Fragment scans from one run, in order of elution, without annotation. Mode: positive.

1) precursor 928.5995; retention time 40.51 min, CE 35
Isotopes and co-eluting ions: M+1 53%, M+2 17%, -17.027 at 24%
productMz <- c(335.184, 337.118, 361.361, 363.306, 436.316, 477.677, 501.235, 512.993, 517.526, 531.357, 569.412, 570.575, 587.478, 588.482, 612.537, 621.262, 624.309, 634.547, 714.930, 731.069, 734.654, 745.472, 749.048, 809.655, 821.793, 861.355, 875.570, 884.930, 911.350)
relInt <- c(0.10, 0.02, 0.02, 0.04, 0.03, 0.02, 0.03, 0.03, 0.06, 0.02, 0.10, 0.03, 1.00, 0.21, 0.02, 0.03, 0.06, 0.03, 0.06, 0.06, 0.07, 0.03, 0.05, 0.03, 0.05, 0.03, 0.05, 0.02, 0.04)

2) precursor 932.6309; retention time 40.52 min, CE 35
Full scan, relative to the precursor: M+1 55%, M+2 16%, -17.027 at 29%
productMz <- c(289.229, 337.234, 346.863, 405.321, 491.525, 513.029, 521.505, 550.634, 573.459, 591.049, 619.893, 653.343, 655.375, 681.386, 682.102, 683.486, 694.169, 733.560, 735.562, 749.492, 771.426, 799.765, 813.630, 887.182, 914.372)
relInt <- c(0.02, 0.02, 0.07, 0.03, 0.07, 0.03, 0.02, 0.02, 0.16, 0.21, 0.06, 1.00, 0.97, 0.46, 0.04, 0.25, 0.02, 0.04, 0.05, 0.04, 0.16, 0.04, 0.02, 0.03, 0.08)

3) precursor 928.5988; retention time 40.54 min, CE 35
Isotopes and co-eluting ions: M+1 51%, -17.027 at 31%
productMz <- c(335.328, 337.253, 495.475, 569.418, 587.422, 731.305)
relInt <- c(0.03, 0.03, 0.02, 0.18, 1.00, 0.06)

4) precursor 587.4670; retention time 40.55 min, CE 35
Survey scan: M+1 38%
productMz <- c(233.245, 259.233, 261.232, 303.279, 307.361, 309.235, 311.239, 333.207, 335.207, 337.271, 375.307, 383.345, 389.414, 403.448, 407.339, 415.426, 421.277, 435.259, 445.294, 447.402, 449.286, 461.440, 463.406, 471.417, 475.438, 477.498, 485.226, 489.373, 495.368, 503.485, 513.358, 517.491, 531.351, 545.365, 551.404, 569.413)
relInt <- c(0.03, 0.03, 0.03, 0.03, 0.03, 0.05, 0.03, 0.03, 0.04, 0.05, 0.03, 0.03, 0.03, 0.03, 0.04, 0.02, 0.04, 0.03, 0.03, 0.05, 0.03, 0.04, 0.04, 0.03, 0.10, 0.15, 0.03, 0.13, 0.31, 0.11, 0.13, 0.06, 0.06, 0.03, 0.04, 1.00)

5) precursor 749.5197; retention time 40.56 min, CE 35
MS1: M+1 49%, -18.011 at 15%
productMz <- c(335.093, 352.928, 420.432, 425.329, 437.452, 447.361, 453.359, 473.202, 479.454, 495.479, 497.277, 507.534, 513.510, 539.416, 563.359, 569.439, 587.466, 595.608, 607.588, 611.710, 615.241, 637.209, 638.945, 639.913, 653.470, 657.861, 665.278, 671.228, 677.663, 691.214, 695.514, 699.583, 712.845, 713.485, 729.716, 731.378)
relInt <- c(0.06, 0.05, 0.04, 0.07, 0.05, 0.04, 0.13, 0.05, 0.07, 0.07, 0.08, 0.08, 0.04, 0.04, 0.06, 0.04, 1.00, 0.05, 0.09, 0.11, 0.04, 0.04, 0.05, 0.07, 0.05, 0.04, 0.05, 0.20, 0.08, 0.07, 0.22, 0.07, 0.09, 0.05, 0.12, 0.78)

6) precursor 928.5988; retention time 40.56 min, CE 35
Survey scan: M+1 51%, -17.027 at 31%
productMz <- c(433.424, 569.529, 570.445, 587.432, 588.384, 713.461, 731.243, 749.764, 767.030, 811.289, 891.698, 911.588)
relInt <- c(0.03, 0.10, 0.02, 1.00, 0.13, 0.06, 0.08, 0.02, 0.02, 0.03, 0.04, 0.03)

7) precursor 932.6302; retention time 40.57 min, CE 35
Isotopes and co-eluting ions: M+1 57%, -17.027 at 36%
productMz <- c(313.346, 335.331, 405.077, 461.651, 491.388, 572.950, 573.567, 579.925, 588.696, 590.881, 591.589, 598.004, 653.366, 655.465, 658.730, 665.369, 681.495, 683.450, 688.087, 734.565, 735.567, 756.216, 770.077, 771.699, 794.687, 834.366, 886.544, 896.004)
relInt <- c(0.05, 0.16, 0.06, 0.04, 0.07, 0.04, 0.10, 0.02, 0.03, 0.22, 0.21, 0.03, 1.00, 0.57, 0.02, 0.03, 0.58, 0.38, 0.02, 0.04, 0.03, 0.02, 0.04, 0.12, 0.03, 0.02, 0.02, 0.03)

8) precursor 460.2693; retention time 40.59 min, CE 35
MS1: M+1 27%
productMz <- c(277.178, 281.081, 295.096, 397.139, 415.057, 416.197)
relInt <- c(0.02, 0.04, 0.08, 0.05, 1.00, 0.16)

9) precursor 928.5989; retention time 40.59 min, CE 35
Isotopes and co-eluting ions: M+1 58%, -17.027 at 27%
productMz <- c(335.391, 337.365, 372.133, 379.128, 393.372, 404.686, 433.308, 478.787, 489.531, 495.114, 537.344, 543.460, 569.422, 587.482, 617.861, 635.315, 731.343, 738.903, 748.131, 765.403, 788.123, 789.727, 813.323, 834.746, 842.226, 910.787)
relInt <- c(0.07, 0.03, 0.03, 0.02, 0.03, 0.02, 0.03, 0.04, 0.02, 0.03, 0.02, 0.04, 0.13, 1.00, 0.02, 0.04, 0.06, 0.03, 0.02, 0.04, 0.04, 0.02, 0.03, 0.03, 0.03, 0.04)

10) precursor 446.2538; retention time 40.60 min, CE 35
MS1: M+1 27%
productMz <- c(281.173, 295.095, 397.188, 415.028)
relInt <- c(0.03, 0.07, 0.04, 1.00)

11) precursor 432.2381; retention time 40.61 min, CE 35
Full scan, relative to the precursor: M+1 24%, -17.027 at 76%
productMz <- c(414.346, 415.119)
relInt <- c(0.16, 1.00)

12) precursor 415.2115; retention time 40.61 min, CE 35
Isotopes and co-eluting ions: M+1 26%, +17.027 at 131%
productMz <- c(119.103, 127.080, 133.063, 145.049, 151.023, 216.998, 247.019, 259.120, 277.169, 279.127, 295.014, 397.224)
relInt <- c(1.00, 0.09, 0.18, 0.04, 0.04, 0.03, 0.10, 0.06, 0.18, 0.11, 0.42, 0.06)

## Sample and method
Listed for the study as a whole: Physcomitrium patens, blank sample
MS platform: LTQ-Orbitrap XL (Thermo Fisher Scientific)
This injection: strain: Gransden; organism: Physcomitrium patens; treatment: 18O treatment
Project: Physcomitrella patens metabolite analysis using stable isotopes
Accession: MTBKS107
